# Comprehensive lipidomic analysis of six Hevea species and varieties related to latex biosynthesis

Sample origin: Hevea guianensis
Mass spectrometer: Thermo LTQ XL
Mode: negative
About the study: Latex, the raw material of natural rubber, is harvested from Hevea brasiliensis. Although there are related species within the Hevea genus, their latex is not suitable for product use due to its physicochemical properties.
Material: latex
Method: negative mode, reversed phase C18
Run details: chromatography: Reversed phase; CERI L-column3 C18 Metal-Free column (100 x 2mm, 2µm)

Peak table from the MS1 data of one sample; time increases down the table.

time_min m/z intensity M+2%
30.40 261.9 4.2e3 -
30.40 503.1 2.8e3 -
30.47 543.1 2.7e3 -
30.53 233.2 5.7e3 -
30.53 263.9 3.4e3 -
30.53 219.8 2.7e3 -
30.62 638.1 2.7e3 -
30.82 593.2 1.4e4 -
30.82 791.2 3.7e3 -
31.03 791.2 4.6e3 -
31.13 1262.7 2.4e3 -
31.20 334.0 3.0e3 -
31.25 501.1 1.2e4 -
31.35 233.1 6.4e3 -
31.39 316.9 5.6e3 -
31.39 384.9 4.0e3 -
31.42 1122.3 2.9e3 -
31.42 250.1 2.1e3 -
31.49 249.1 1.5e4 -
31.49 306.9 2.3e3 -
31.53 501.1 1.1e4 -
31.53 233.2 6.1e3 -
31.56 316.9 4.4e3 -
31.59 642.1 3.4e3 -
31.62 880.4 1.9e3 -
31.64 249.1 1.5e4 -
31.72 425.1 2.7e3 -
31.73 543.1 4.8e3 -
31.73 316.9 4.1e3 -
31.75 641.1 8.7e3 -
31.79 637.2 2.4e3 -
31.82 1146.0 2.6e3 -
31.82 235.4 1.5e3 -
31.86 501.1 1.1e4 -
31.93 543.1 4.8e3 -
32.04 249.1 1.3e4 -
32.05 425.1 2.3e3 -
32.11 249.1 1.4e4 -
32.18 1262.7 2.4e3 -
32.23 1190.6 1.8e3 -
32.25 249.1 1.5e4 -
32.27 1146.0 2.8e3 -
32.41 304.9 6.2e3 -
32.42 425.1 3.2e3 -
32.44 249.1 1.5e4 -
32.54 242.9 3.3e3 -
32.57 304.9 8.1e3 -
32.57 1190.6 1.7e3 -
32.58 215.0 4.1e3 -
32.60 502.1 2.6e3 -
32.63 1262.7 2.8e3 -
32.81 250.2 2.9e3 -
32.84 321.9 3.1e3 -
32.96 210.9 2.8e3 -
32.96 242.9 2.7e3 -
33.00 214.9 2.8e3 -
33.01 543.1 6.7e3 -
33.09 304.9 1.1e4 -
33.12 434.9 3.0e3 -
33.13 233.2 6.4e3 -
33.13 214.9 2.1e3 -
33.13 544.0 2.0e3 -
33.17 249.1 1.6e4 -
33.21 543.1 6.1e3 -
33.29 260.9 1.8e3 -
33.42 643.1 2.1e3 -
33.43 210.9 3.3e3 -
33.46 233.2 6.4e3 -
33.47 543.1 6.4e3 -
33.47 242.9 2.3e3 -
33.47 1262.7 2.2e3 -
33.55 434.9 2.4e3 -
33.58 321.9 2.9e3 -
33.59 250.1 2.8e3 -
33.63 1122.3 2.6e3 -
33.66 1146.0 3.0e3 -
33.68 543.1 7.0e3 -
33.75 249.1 1.5e4 -
33.76 210.9 3.0e3 -
33.78 214.9 2.8e3 -
33.80 321.9 3.1e3 -
33.80 250.2 2.7e3 -
33.85 501.1 5.1e3 -
33.90 1262.7 2.1e3 -
34.17 1122.3 2.7e3 -
34.17 1146.0 2.5e3 -
34.18 880.4 2.1e3 -
34.32 210.9 2.8e3 -
34.41 543.1 8.3e3 -
34.45 880.4 1.8e3 -
34.48 1190.6 2.3e3 -
34.48 222.4 1.4e3 -
34.66 321.9 1.7e3 -
34.68 880.4 2.2e3 -
34.78 1190.6 2.7e3 -
